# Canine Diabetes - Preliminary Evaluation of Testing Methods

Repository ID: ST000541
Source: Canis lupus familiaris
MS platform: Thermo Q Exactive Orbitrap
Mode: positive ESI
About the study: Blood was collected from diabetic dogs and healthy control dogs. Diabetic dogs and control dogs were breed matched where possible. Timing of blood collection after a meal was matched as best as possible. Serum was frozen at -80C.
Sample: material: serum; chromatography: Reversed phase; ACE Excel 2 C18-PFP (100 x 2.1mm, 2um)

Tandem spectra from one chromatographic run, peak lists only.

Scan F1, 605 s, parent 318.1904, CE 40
200.031:100 81.647:99 97.378:98 256.373:95 204.457:93 135.377:92 176.562:85 67.158:83 72.204:80 64.268:78 68.656:76

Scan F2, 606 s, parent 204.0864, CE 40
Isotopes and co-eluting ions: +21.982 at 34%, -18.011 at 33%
84.959:100 114.008:94 144.045:92 166.801:89

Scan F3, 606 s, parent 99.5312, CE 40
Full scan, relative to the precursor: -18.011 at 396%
56.965:100 71.049:87

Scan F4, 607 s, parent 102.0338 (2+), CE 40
56.965:100 67.510:38 76.515:36 60.045:35 88.023:32 79.018:25 61.040:10 59.061:8 58.505:8 85.521:6 97.029:5

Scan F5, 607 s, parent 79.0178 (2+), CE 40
60.045:100 52.019:83 56.965:25 118.614:21 64.370:21 50.495:21 104.553:20 50.869:20 55.980:18 118.858:18

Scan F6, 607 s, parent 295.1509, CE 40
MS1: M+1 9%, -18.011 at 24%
158.885:100 88.964:100 170.123:95 139.142:95

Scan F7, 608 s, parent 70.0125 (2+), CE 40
92.078:100 122.289:75 78.885:74 64.623:69 80.500:66 75.153:66 83.108:64

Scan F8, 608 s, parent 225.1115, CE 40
84.960:100 117.979:85 225.112:63 116.972:61 113.964:50 162.008:41 131.974:34 161.969:33 102.970:16 72.937:14 101.950:13 56.943:12 120.981:11 159.970:10

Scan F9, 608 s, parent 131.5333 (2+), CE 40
97.010:100 88.004:57 87.004:57 98.007:29 76.515:26 85.520:23 99.512:20 133.974:18 115.964:18 89.002:14 106.015:14 88.023:14 96.009:13 56.965:12

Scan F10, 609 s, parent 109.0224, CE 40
87.004:100 96.009:26 86.006:13 72.937:6 77.999:5 74.998:5

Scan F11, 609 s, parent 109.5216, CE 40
87.004:100 96.009:25 72.937:5 77.999:4 86.006:4

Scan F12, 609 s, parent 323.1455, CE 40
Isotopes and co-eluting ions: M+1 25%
323.146:100 154.803:42 220.845:41 83.093:40 85.004:40 116.978:38 139.998:37

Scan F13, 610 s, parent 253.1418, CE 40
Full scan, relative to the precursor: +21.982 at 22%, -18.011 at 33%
250.529:100 163.499:99 236.743:96 85.716:88 192.776:86 66.992:83 52.823:82 56.386:79

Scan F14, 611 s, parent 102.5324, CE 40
56.965:100 88.023:38 79.018:25 61.040:10 60.045:5

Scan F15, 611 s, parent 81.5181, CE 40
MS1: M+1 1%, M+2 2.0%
56.965:100 54.034:28

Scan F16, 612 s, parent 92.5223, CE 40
60.958:100 86.841:84 51.224:81 76.593:78 83.835:76 69.108:75 66.053:74

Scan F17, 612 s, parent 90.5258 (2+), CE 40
76.515:100 56.965:97 166.911:27 160.132:23 63.592:23 52.407:23 155.796:22 52.147:21

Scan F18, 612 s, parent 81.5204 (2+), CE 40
56.965:100 76.515:56 54.034:43 94.012:43 68.058:42 67.510:41 72.570:39 63.760:38 63.039:35

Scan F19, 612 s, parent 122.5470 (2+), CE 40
88.023:100 79.018:97 56.965:89 67.510:47 76.515:41 58.505:13 70.013:10 97.029:8 88.525:5 99.531:5 85.521:5 90.526:5 79.520:4

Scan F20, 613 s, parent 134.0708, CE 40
99.006:100 90.001:65 100.006:39 98.008:37 134.071:37 71.029:22 119.957:19 89.002:14 117.111:8

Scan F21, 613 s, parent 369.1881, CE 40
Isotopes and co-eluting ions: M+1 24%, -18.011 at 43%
124.086:100 72.796:76 143.558:70 270.529:66 89.039:59 86.564:59 53.474:56 54.856:55

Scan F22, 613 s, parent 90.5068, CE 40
56.965:100 76.515:69 67.510:51 85.521:21 87.620:11 69.136:11 71.049:10 62.538:10 88.023:10 83.534:9

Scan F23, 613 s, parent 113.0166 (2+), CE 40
98.007:100 89.002:76 99.006:37 117.959:35 90.001:24 67.054:22 91.001:13 135.970:12 72.937:12 119.957:10 78.511:9 100.510:9 60.958:8 90.948:7

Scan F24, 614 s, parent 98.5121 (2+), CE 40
57.045:100 56.965:73 87.004:40 131.974:21 57.053:19 113.964:18 71.049:18 72.044:18 56.050:17 96.009:17 142.806:17 76.173:17 57.163:15

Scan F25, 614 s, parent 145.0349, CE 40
121.966:100 122.019:83 62.929:65 97.008:24 84.960:12 81.014:12 60.958:7 90.020:7 56.965:6

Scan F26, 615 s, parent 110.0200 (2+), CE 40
87.004:100 113.963:32 96.009:25 131.974:20 87.506:7 86.506:7 97.009:6 98.512:6 72.937:5

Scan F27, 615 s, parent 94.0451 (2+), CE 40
71.029:100 80.034:54 59.521:17 68.526:13 71.530:12 82.537:9 72.028:8 80.535:7

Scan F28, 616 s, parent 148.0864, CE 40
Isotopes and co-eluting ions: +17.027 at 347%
123.964:100 64.927:90 124.014:67 148.087:37 93.124:14

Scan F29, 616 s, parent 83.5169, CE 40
56.050:100 68.741:42 56.708:40 79.856:39 50.822:38 61.194:37 51.769:35 73.634:35

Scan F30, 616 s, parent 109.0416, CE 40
87.004:100 96.009:27 86.006:10 77.999:6 72.937:6 74.998:5

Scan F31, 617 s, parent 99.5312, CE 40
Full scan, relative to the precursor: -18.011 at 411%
56.965:100 72.044:100 83.013:80

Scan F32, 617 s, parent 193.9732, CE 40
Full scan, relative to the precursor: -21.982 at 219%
135.043:100 56.965:20 58.065:11 70.986:11

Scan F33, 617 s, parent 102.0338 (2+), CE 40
56.965:100 76.515:55 88.023:44 67.510:42 60.045:41 79.018:26 59.061:10 61.040:10 97.029:8 58.505:8 85.521:8

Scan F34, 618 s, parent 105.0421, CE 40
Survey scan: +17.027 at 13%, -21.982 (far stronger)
60.958:100 105.045:55 64.016:44 90.020:37 58.065:14 64.955:11 92.082:10 81.014:8

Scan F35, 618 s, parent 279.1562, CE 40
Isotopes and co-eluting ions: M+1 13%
279.155:100 215.980:16 212.204:15 199.192:14 221.116:14

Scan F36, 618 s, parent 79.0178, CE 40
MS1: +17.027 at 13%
52.019:100 60.045:52 63.181:26 56.965:23 58.268:23 66.206:23 52.208:22

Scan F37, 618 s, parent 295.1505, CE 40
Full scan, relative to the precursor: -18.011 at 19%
92.075:100 64.838:82 153.445:70 277.315:69 69.897:67

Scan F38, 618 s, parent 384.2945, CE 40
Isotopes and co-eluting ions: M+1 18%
57.070:100 59.050:79 263.103:51 304.844:50 170.886:50 218.876:49 237.089:49 236.826:45 70.966:44 210.865:41

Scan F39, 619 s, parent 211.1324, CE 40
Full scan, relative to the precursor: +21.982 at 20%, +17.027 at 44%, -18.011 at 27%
88.953:100 106.963:23 97.184:15 51.919:14 57.825:14

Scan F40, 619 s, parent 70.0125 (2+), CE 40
129.902:100 68.050:91 140.455:90 105.291:86 115.778:85

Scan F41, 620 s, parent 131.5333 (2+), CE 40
97.010:100 88.004:54 87.004:46 98.007:28 76.515:22 99.512:21 115.964:20 133.974:18 85.521:18 88.023:13 106.015:13 89.002:13 96.010:11 108.517:10

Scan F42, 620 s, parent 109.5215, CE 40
87.004:100 96.009:25 72.937:5 86.007:5

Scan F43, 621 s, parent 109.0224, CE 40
87.004:100 96.009:21 86.006:10 74.998:6 84.003:5 77.999:4 72.937:4

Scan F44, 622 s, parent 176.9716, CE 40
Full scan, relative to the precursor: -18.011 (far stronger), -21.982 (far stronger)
102.973:100 83.680:99 59.150:99 90.963:95 91.103:93 50.630:91 110.314:87

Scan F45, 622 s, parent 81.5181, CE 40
56.965:100 54.034:36 76.515:29 67.510:26 51.592:15

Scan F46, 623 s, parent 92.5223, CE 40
79.753:100 52.679:99

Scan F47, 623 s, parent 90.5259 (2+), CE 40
56.965:100 76.515:55 67.510:18 99.580:17 159.111:15 128.706:14 95.048:14 136.303:14

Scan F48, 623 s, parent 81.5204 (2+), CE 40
54.034:100 76.515:84 67.510:80 56.965:68 64.537:52 52.642:51 77.431:50 151.675:50 105.516:50 113.990:49 71.031:49 141.075:49 77.446:49 58.466:47

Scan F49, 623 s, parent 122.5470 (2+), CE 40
88.023:100 79.018:95 56.965:86 67.510:44 76.515:37 58.505:12 70.013:10 97.029:8 99.531:5 90.526:5 88.525:5 85.521:4 79.520:4

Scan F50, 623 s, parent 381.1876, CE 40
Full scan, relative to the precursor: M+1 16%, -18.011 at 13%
245.546:100 311.585:95 295.492:91 287.472:80 65.093:79 128.062:78 72.559:76 159.250:76 101.194:74 106.216:70 54.217:69 147.196:67 52.891:67 166.092:66

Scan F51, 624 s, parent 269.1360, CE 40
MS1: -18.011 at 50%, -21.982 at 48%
64.947:100 181.552:85 81.092:81 55.237:81 93.456:80 104.126:76

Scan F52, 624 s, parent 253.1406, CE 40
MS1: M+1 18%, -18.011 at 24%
177.536:100 227.691:91 205.948:91 89.277:86 122.479:82 77.058:79 123.774:79

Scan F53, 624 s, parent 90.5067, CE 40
56.965:100 83.880:16 76.953:15 50.985:15

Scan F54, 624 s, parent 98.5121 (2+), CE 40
57.045:100 56.965:80 87.004:57 131.974:22 72.045:20 71.049:20 56.050:19 86.506:14 101.613:13 114.635:12 55.415:12 53.127:12

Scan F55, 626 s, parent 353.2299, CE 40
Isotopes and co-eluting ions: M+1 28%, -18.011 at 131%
148.087:100 169.955:55 202.128:50 302.812:47 93.866:46

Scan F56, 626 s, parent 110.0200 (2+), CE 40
87.004:100 96.009:33 113.963:30 131.974:20 86.506:10 98.512:8 97.010:7 88.004:6 72.937:5 87.506:5 90.948:5 77.999:4

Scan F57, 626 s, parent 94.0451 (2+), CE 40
71.029:100 80.034:49 59.521:18 68.527:14 71.530:12 82.537:10 72.028:6 80.535:6

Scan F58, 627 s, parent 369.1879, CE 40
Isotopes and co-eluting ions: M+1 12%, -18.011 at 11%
369.189:100 124.086:59 210.176:58 223.093:57 305.115:54 277.219:49 95.049:48 179.104:47 275.883:46

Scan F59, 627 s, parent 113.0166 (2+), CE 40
98.007:100 89.002:67 117.960:30 91.001:26 90.001:23 135.970:21 99.006:20 118.967:9 78.511:9 107.012:8 98.508:7 67.054:7 100.510:6 119.957:6

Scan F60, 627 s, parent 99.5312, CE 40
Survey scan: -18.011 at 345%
54.083:100 72.044:95
